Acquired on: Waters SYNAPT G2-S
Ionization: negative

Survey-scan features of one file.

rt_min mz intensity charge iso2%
10.45 449.1438 1.6e2 - -
10.49 310.9303 2.2e2 - -
10.49 571.3048 1.9e2 - -
10.49 365.1403 1.3e2 - -
10.49 256.8459 8.4e1 - -
10.49 252.8936 8.3e1 - -
10.51 836.5760 1.8e2 - -
10.51 146.9385 1.5e2 - -
10.51 865.5008 1.3e2 - -
10.51 310.0323 9.9e1 - -
10.53 863.5942 1.7e2 - -
10.53 393.1672 1.6e2 - -
10.53 245.5643 1.4e2 - -
10.53 325.1479 1.3e2 - -
10.53 313.2012 1.2e2 - -
10.53 181.0019 9.5e1 - -
10.53 343.9150 8.5e1 - -
10.54 183.0115 1.9e2 - -
10.54 393.1728 1.5e2 - -
10.54 190.8521 7.4e1 - -
10.56 341.0013 2.4e2 - -
10.56 335.2235 1.7e2 - -
10.56 180.9728 9.9e1 - -
10.56 483.2938 9.7e1 - -
10.58 439.2686 9.2e1 - -
10.59 271.1892 1.7e2 - -
10.59 285.2053 1.1e2 - -
10.61 168.9891 1.3e2 - -
10.61 381.2267 9.1e1 - -
10.63 313.2368 2.6e2 - -
10.63 397.2231 2.4e2 - -
10.63 176.8954 1.5e2 - -
10.63 297.6137 1.4e2 - -
10.63 499.1736 1.2e2 - -
10.63 180.9212 9.8e1 - -
10.65 322.8870 1.5e2 - -
10.65 395.1043 1.0e2 - -
10.66 294.8285 1.8e2 - -
10.66 192.9283 1.4e2 - -
10.66 243.8785 1.2e2 - -
10.68 469.2801 2.2e2 - -
10.68 335.2214 2.0e2 - -
10.68 232.8302 1.6e2 - -
10.68 180.9121 1.5e2 - -
10.68 453.2125 1.4e2 - -
10.68 321.1751 1.3e2 - -
10.68 295.6075 1.2e2 - -
10.68 178.9480 1.2e2 - -
10.70 114.9339 1.4e2 - -
10.70 149.0235 1.3e2 - -
10.70 246.8850 9.0e1 - -
10.71 159.8918 1.5e2 - -
10.73 230.9952 1.4e2 - -
10.73 172.8854 1.3e2 - -
10.73 529.3056 1.0e2 - -
10.75 208.9601 1.2e2 - -
10.75 363.2248 1.1e2 - -
10.75 327.1804 1.0e2 - -
10.75 411.9736 8.4e1 - -
10.77 524.2773 2.1e2 - -
10.77 217.8539 1.1e2 - -
10.77 311.2231 1.1e2 - -
10.77 802.5744 1.0e2 - -
10.77 803.5744 1.0e2 - -
10.77 275.1673 9.3e1 - -
10.78 357.2272 2.0e2 - -
10.78 321.1712 1.6e2 - -
10.80 320.8856 1.6e2 - -
10.80 267.1417 1.6e2 - -
10.80 274.8833 1.3e2 - -
10.83 313.2410 2.1e2 - -
10.83 325.1997 1.0e2 - -
10.85 297.6171 2.3e2 - -
10.85 245.5636 1.1e2 - -
10.85 299.1847 1.0e2 - -
10.86 335.2252 2.6e2 - -
10.86 146.9380 1.2e2 - -
10.86 365.2355 8.5e1 - -
10.88 322.2133 1.1e2 - -
10.91 206.8976 2.0e2 - -
10.91 253.1797 1.8e2 - -
10.91 218.9837 1.8e2 - -
10.91 381.2274 9.7e1 - -
10.91 230.9966 9.1e1 - -
10.93 391.2516 1.8e2 - -
10.93 341.1774 1.3e2 - -
10.93 325.1450 1.1e2 - -
10.93 145.9299 7.4e1 - -
10.95 313.2393 2.0e2 - -
10.95 301.0944 1.1e2 - -
10.95 201.8809 1.0e2 - -
10.97 267.1442 2.0e2 - -
10.97 201.9892 2.0e2 - -
10.97 136.8917 1.9e2 - -
10.97 215.1655 1.4e2 - -
10.97 599.3171 1.3e2 - -
10.97 501.1304 1.2e2 - -
10.97 185.1178 8.3e1 - -
10.98 371.2410 2.1e2 - -
10.98 367.2155 1.9e2 - -
